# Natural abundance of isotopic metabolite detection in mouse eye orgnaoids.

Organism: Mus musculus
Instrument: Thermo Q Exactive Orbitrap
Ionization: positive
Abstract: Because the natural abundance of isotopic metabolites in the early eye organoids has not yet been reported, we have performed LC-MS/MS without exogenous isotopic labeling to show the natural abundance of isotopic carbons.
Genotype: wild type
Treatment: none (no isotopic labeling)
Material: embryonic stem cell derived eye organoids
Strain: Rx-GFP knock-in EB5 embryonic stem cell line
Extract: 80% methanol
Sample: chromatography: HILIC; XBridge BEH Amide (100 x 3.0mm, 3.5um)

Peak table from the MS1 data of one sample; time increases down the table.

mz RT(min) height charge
193.9905 8.47 5.7e5 -
323.9829 8.47 4.2e5 -
290.8831 8.47 3.0e5 -
479.0194 8.47 2.8e5 -
295.9706 8.47 2.8e5 -
666.0363 8.47 2.2e5 -
568.0608 8.47 2.1e5 -
162.0912 8.47 2.0e5 -
463.8838 8.47 2.0e5 -
672.9729 8.47 1.9e5 -
424.9904 8.47 1.6e5 -
376.9281 8.47 1.6e5 -
405.9647 8.47 1.4e5 -
347.9407 8.47 1.3e5 -
465.8810 8.47 1.1e5 -
544.9864 8.50 1.0e6 1
419.9616 8.50 7.4e5 -
336.8893 8.50 5.6e5 -
385.9795 8.50 5.5e5 -
608.9807 8.50 5.3e5 -
574.9975 8.50 4.1e5 -
178.8732 8.50 3.9e5 -
318.8778 8.50 3.8e5 -
197.9941 8.50 3.8e5 -
517.9384 8.50 3.3e5 -
98.0963 8.50 2.9e5 -
220.9013 8.50 2.8e5 -
166.9429 8.50 2.7e5 -
194.0095 8.50 2.5e5 -
167.9645 8.50 2.4e5 -
194.9947 8.50 2.1e5 -
169.9523 8.50 2.1e5 -
478.0247 8.50 1.8e5 -
632.0547 8.50 1.6e5 -
764.0119 8.50 1.6e5 -
462.8789 8.50 1.6e5 -
730.0296 8.50 1.4e5 -
491.9250 8.50 1.4e5 -
113.0708 8.50 1.2e5 -
576.9955 8.50 1.2e5 -
501.9435 8.50 9.3e4 -
308.8491 8.52 1.0e6 -
683.8805 8.52 9.2e5 -
642.9621 8.52 8.0e5 1
119.0833 8.52 6.7e5 -
551.9235 8.52 6.3e5 -
310.8467 8.52 6.2e5 -
266.9255 8.52 6.1e5 -
140.9361 8.52 5.5e5 -
460.8810 8.52 4.7e5 -
740.9381 8.52 4.3e5 -
685.8795 8.52 4.0e5 -
403.9669 8.52 3.9e5 -
649.8987 8.52 3.5e5 -
210.8725 8.52 3.4e5 -
168.9765 8.52 3.2e5 -
401.9145 8.52 3.1e5 -
558.8570 8.52 2.7e5 -
393.9470 8.52 2.6e5 -
804.9326 8.52 2.5e5 -
367.9039 8.52 2.5e5 -
742.9361 8.52 2.5e5 -
261.9888 8.52 2.3e5 -
724.7991 8.52 2.2e5 -
223.9719 8.52 2.2e5 -
700.0182 8.52 2.2e5 -
406.8254 8.52 2.2e5 -
483.9565 8.52 2.2e5 -
360.9957 8.52 2.2e5 -
151.9508 8.52 2.1e5 -
615.9136 8.52 1.9e5 -
77.9263 8.52 1.8e5 -
312.8446 8.52 1.7e5 -
207.1619 8.52 1.6e5 -
212.8701 8.52 1.6e5 -
408.8235 8.52 1.6e5 -
319.8812 8.52 1.5e5 -
532.8436 8.52 1.5e5 -
747.8745 8.52 1.2e5 -
321.0011 8.52 1.2e5 -
626.8231 8.55 8.0e5 -
238.9131 8.55 5.8e5 -
136.9455 8.55 5.7e5 -
628.8216 8.55 3.8e5 -
118.0930 8.55 3.0e5 -
234.9291 8.55 2.1e5 -
610.9779 8.55 1.7e5 -
289.9590 8.58 6.6e5 -
387.9356 8.58 4.9e5 -
347.0165 8.58 4.7e5 -
303.9381 8.58 4.5e5 -
291.9574 8.58 2.4e5 -
346.9301 8.60 1.1e6 -
569.9314 8.60 1.0e6 -
118.0827 8.60 1.0e6 -
437.9721 8.60 9.6e5 -
529.0127 8.60 9.0e5 -
416.8944 8.60 8.5e5 -
495.0300 8.60 5.1e5 -
152.0218 8.60 2.9e5 -
256.9824 8.60 2.2e5 -
118.0896 8.63 1.1e6 1
277.9989 8.63 1.0e6 -
360.0013 8.63 8.7e5 -
497.0641 8.63 7.4e5 -
306.0111 8.63 6.9e5 -
355.9878 8.63 5.5e5 -
209.9959 8.63 3.1e5 -
340.0138 8.66 1.1e6 -
481.0905 8.66 1.1e6 -
604.0126 8.66 9.7e5 -
260.9278 8.66 9.5e5 -
96.9217 8.66 9.4e5 -
365.1052 8.66 8.6e5 -
290.0372 8.66 8.0e5 -
258.0112 8.66 8.0e5 -
372.0401 8.66 7.2e5 -
153.9867 8.66 6.6e5 -
172.1330 8.66 6.0e5 -
152.9748 8.66 5.7e5 -
149.9926 8.66 5.3e5 -
161.9927 8.66 4.6e5 -
315.0689 8.66 4.0e5 -
241.0080 8.66 4.0e5 -
144.9273 8.66 2.5e5 -
98.9186 8.66 2.4e5 -
61.0398 8.66 1.2e5 -
547.1199 8.68 1.0e6 1
396.9850 8.68 8.3e5 -
776.9866 8.68 7.2e5 -
752.0411 8.68 7.1e5 -
299.0947 8.68 5.8e5 -
447.1084 8.68 4.7e5 -
834.0447 8.68 4.1e5 -
356.0455 8.68 3.8e5 -
270.9566 8.68 3.1e5 -
463.1005 8.68 2.9e5 -
302.0109 8.68 2.5e5 -
560.9912 8.68 2.2e5 -
395.0766 8.68 1.3e5 -
356.0660 8.71 1.0e6 -
629.1214 8.71 7.6e5 -
472.0533 8.71 6.0e5 -
438.0691 8.71 5.8e5 -
381.0976 8.71 4.7e5 -
711.1239 8.71 4.5e5 -
520.0721 8.71 4.2e5 -
215.0399 8.71 4.0e5 -
554.0561 8.71 3.6e5 -
194.0218 8.71 3.4e5 -
210.0499 8.71 3.0e5 -
602.0753 8.71 2.9e5 -
875.1278 8.71 2.8e5 -
684.0758 8.71 2.6e5 -
163.0471 8.71 2.5e5 -
545.1039 8.71 2.3e5 -
800.0626 8.71 2.0e5 -
627.1055 8.71 1.7e5 -
718.0594 8.71 1.7e5 -
766.0777 8.71 1.2e5 -
104.9883 8.74 9.3e5 -
256.0167 8.74 7.8e5 -
338.0193 8.74 6.7e5 -
420.0224 8.74 4.1e5 -
104.9874 8.74 4.0e5 -
140.0681 8.74 3.5e5 -
175.0338 8.74 3.4e5 -
502.0254 8.74 2.8e5 -
636.0579 8.74 2.7e5 -
341.0746 8.74 2.5e5 -
584.0273 8.74 1.5e5 -
230.1125 8.74 1.3e5 -
312.0402 8.74 1.3e5 -
749.0393 8.74 1.0e5 -
218.0090 8.77 3.9e5 -
411.0220 8.77 1.4e5 -
257.0369 8.77 1.4e5 -
217.0920 8.79 4.7e5 -
464.0176 8.79 3.5e5 -
247.0161 8.79 3.4e5 -
187.0450 8.79 3.2e5 -
748.5401 8.79 2.8e5 -
830.5434 8.79 2.4e5 -
546.0209 8.79 2.1e5 -
354.0506 8.79 1.9e5 -
419.9915 8.79 1.9e5 -
216.0605 8.79 9.2e4 -
518.0565 8.79 8.2e4 -
422.0740 8.82 5.5e5 1
137.0288 8.82 3.5e5 -
154.0836 8.82 2.7e5 -
789.5411 8.82 2.6e5 2
179.0391 8.82 2.2e5 -
666.5387 8.82 2.1e5 -
64.0297 8.82 2.0e5 -
628.0224 8.82 2.0e5 -
871.5438 8.82 1.8e5 -
128.1068 8.82 1.7e5 -
501.9949 8.82 1.4e5 -
105.0481 8.82 1.2e5 -
136.0061 8.85 8.7e5 1
791.0232 8.85 5.1e5 -
873.0263 8.85 3.9e5 1
582.9939 8.85 3.7e5 -
410.9562 8.85 3.0e5 -
337.9886 8.85 2.9e5 -
384.0217 8.85 2.6e5 -
187.0094 8.85 2.3e5 -
514.9669 8.85 2.1e5 -
466.0239 8.85 2.1e5 -
104.9856 8.85 2.1e5 -
350.9717 8.85 2.0e5 -
251.1360 8.85 1.1e5 -
158.0186 8.85 1.0e5 -
135.0220 8.85 9.0e4 -
246.9507 8.87 8.7e5 -
104.9956 8.87 7.4e5 -
64.0141 8.87 7.3e5 -
137.0069 8.87 2.0e5 -
186.9757 8.87 1.7e5 -
777.9894 8.87 9.6e4 -
60.0446 8.87 8.4e4 -
302.0185 8.90 8.6e5 -
165.0133 8.90 8.3e5 -
709.0210 8.90 7.3e5 1
172.9795 8.90 5.4e5 -
105.0384 8.90 3.8e5 -
586.0797 8.90 2.5e5 -
134.9973 8.90 2.3e5 -
492.9593 8.90 1.8e5 -
64.0098 8.90 1.6e5 -
735.0558 8.90 1.4e5 -
286.9773 8.90 1.1e5 -
269.0346 8.90 1.0e5 -
408.9591 8.93 9.2e5 1
300.0119 8.93 7.7e5 1
162.9505 8.93 6.6e5 -
490.9623 8.93 6.3e5 -
220.0157 8.93 5.5e5 -
500.9916 8.93 4.4e5 -
504.0773 8.93 3.7e5 -
329.0188 8.93 3.2e5 -
78.0314 8.93 2.2e5 -
91.9799 8.93 1.7e5 -
630.0279 8.93 1.5e5 -
574.9623 8.93 1.5e5 -
284.9928 8.93 1.5e5 -
269.0259 8.93 1.5e5 -
465.0191 8.93 9.8e4 -
339.0396 8.93 8.2e4 -
105.0456 8.95 3.9e5 -
135.0080 8.95 2.2e5 -
104.9992 8.95 1.7e5 -
548.0261 8.95 1.6e5 -
735.0172 8.95 1.5e5 -
858.0208 8.95 1.1e5 -
149.0182 8.95 9.4e4 -
308.9335 8.95 7.1e4 -
104.9958 8.98 1.1e6 -
269.0132 8.98 1.0e6 -
336.9852 8.98 5.8e5 -
418.9883 8.98 5.2e5 -
186.9835 8.98 5.0e5 -
328.9534 8.98 3.4e5 -
138.0525 8.98 2.5e5 -
186.9806 8.98 2.5e5 -
746.9977 8.98 2.0e5 -
272.0481 8.98 1.9e5 -
62.9818 8.98 1.9e5 -
132.9871 8.98 1.7e5 -
148.0341 8.98 1.5e5 -
653.0540 8.98 1.4e5 -
665.5299 8.98 1.0e5 -
584.9827 8.98 9.0e4 -
128.7500 8.98 7.6e4 -
186.9881 9.01 1.1e6 -
201.0608 9.01 7.3e5 -
734.0532 9.01 5.2e5 -
654.9672 9.01 3.6e5 -
433.0348 9.01 3.2e5 -
898.0577 9.01 2.9e5 1
164.9477 9.01 2.8e5 -
205.0680 9.01 2.4e5 -
818.9715 9.01 2.1e5 -
104.9794 9.01 1.8e5 -
219.0264 9.01 1.4e5 -
436.0539 9.01 1.2e5 -
829.5349 9.03 1.1e5 -
278.2161 9.03 8.9e4 -
147.0528 9.06 1.3e5 -
892.0036 9.06 9.0e4 -
137.0512 9.06 8.4e4 -
570.0486 9.09 9.6e5 1
652.0511 9.09 9.5e5 -
203.0523 9.09 6.8e5 -
816.0553 9.09 4.6e5 -
325.0434 9.09 4.2e5 1
351.0187 9.09 3.2e5 -
747.5328 9.09 2.3e5 -
379.0820 9.09 2.1e5 -
263.1366 9.09 1.7e5 -
870.5353 9.09 1.6e5 -
180.0864 9.09 9.4e4 -
162.0759 9.09 6.2e4 -
104.9882 9.11 1.0e6 -
736.9686 9.14 2.0e5 -
792.0270 9.14 1.4e5 -
788.5320 9.14 1.2e5 -
300.0535 9.14 1.2e5 -
152.0678 9.14 1.2e5 -
202.0683 9.14 1.0e5 -
187.0263 9.14 8.9e4 -
820.9709 9.14 8.2e4 -
146.0125 9.17 2.6e5 -
106.9988 9.17 2.2e5 -
104.9795 9.17 2.0e5 -
230.1197 9.17 1.8e5 -
874.0288 9.17 9.3e4 -
64.0061 9.17 7.6e4 -
225.2048 9.19 2.4e5 -
151.0162 9.19 1.3e5 -
201.1326 9.19 8.4e4 -
187.0037 9.22 8.9e5 -
106.0262 9.22 4.2e5 -
322.9696 9.22 1.1e5 -
177.0743 9.22 1.1e5 -
93.6681 9.22 1.0e5 -
142.1223 9.22 9.9e4 -
283.0135 9.22 9.7e4 -
222.1305 9.22 9.6e4 -
65.0129 9.25 5.5e5 -
229.0251 9.25 2.6e5 -
147.0158 9.25 1.7e5 -
125.0685 9.25 1.6e5 -
186.0737 9.25 1.4e5 -
137.0684 9.25 1.3e5 -
108.2495 9.25 1.3e5 -
656.9635 9.25 1.0e5 -
810.5038 9.25 9.3e4 -
149.0181 9.25 8.4e4 -
491.9662 9.25 6.7e4 -
106.9964 9.27 6.4e5 -
105.0386 9.27 3.8e5 -
515.0385 9.27 1.8e5 -
186.9674 9.27 1.5e5 -
625.9832 9.27 1.4e5 -
242.9614 9.27 1.2e5 -
124.0367 9.27 9.8e4 -
695.9865 9.27 8.3e4 -
90.9765 9.30 5.6e5 -
269.0176 9.30 4.4e5 -
91.9718 9.30 1.5e5 -
227.1460 9.30 1.2e5 -
102.7772 9.30 8.0e4 -
383.0167 9.30 7.5e4 -
64.0134 9.33 5.3e5 -
679.5126 9.33 3.7e5 -
731.9934 9.33 2.9e5 2
105.0038 9.33 2.3e5 -
269.0475 9.33 2.0e5 -
187.0229 9.33 1.9e5 -
583.9975 9.33 1.4e5 -
187.0149 9.33 1.3e5 -
858.0199 9.33 1.3e5 -
91.0945 9.33 9.2e4 -
105.0119 9.33 8.0e4 -
105.0334 9.33 7.1e4 -
84.0637 9.33 6.8e4 -
761.5145 9.36 5.6e5 -
843.5173 9.36 5.4e5 -
802.5162 9.36 5.2e5 -
351.0233 9.36 4.2e5 -
241.1615 9.36 1.9e5 -
217.1044 9.36 1.7e5 -
597.0589 9.36 1.6e5 -
584.9819 9.36 1.6e5 -
668.0821 9.36 1.5e5 -
556.0070 9.36 1.5e5 -
855.4963 9.36 1.2e5 -
268.9529 9.36 1.2e5 -
884.0175 9.38 8.8e5 1
66.3335 9.38 7.3e5 -
784.9744 9.38 6.3e5 -
884.5187 9.38 4.6e5 2
649.9907 9.38 4.4e5 -
75.4448 9.38 3.9e5 -
67.2483 9.38 3.8e5 -
66.3324 9.38 3.6e5 -
721.0148 9.38 2.4e5 -
664.9960 9.38 2.4e5 -
84.5563 9.38 2.0e5 -
75.4436 9.38 1.9e5 -
87.7489 9.38 1.7e5 -
650.4919 9.38 1.4e5 -
658.0065 9.38 1.3e5 -
152.0216 9.38 1.2e5 -
84.5547 9.38 1.2e5 -
773.9964 9.38 7.2e4 -
526.9874 9.41 7.1e5 -
572.9651 9.41 3.9e5 -
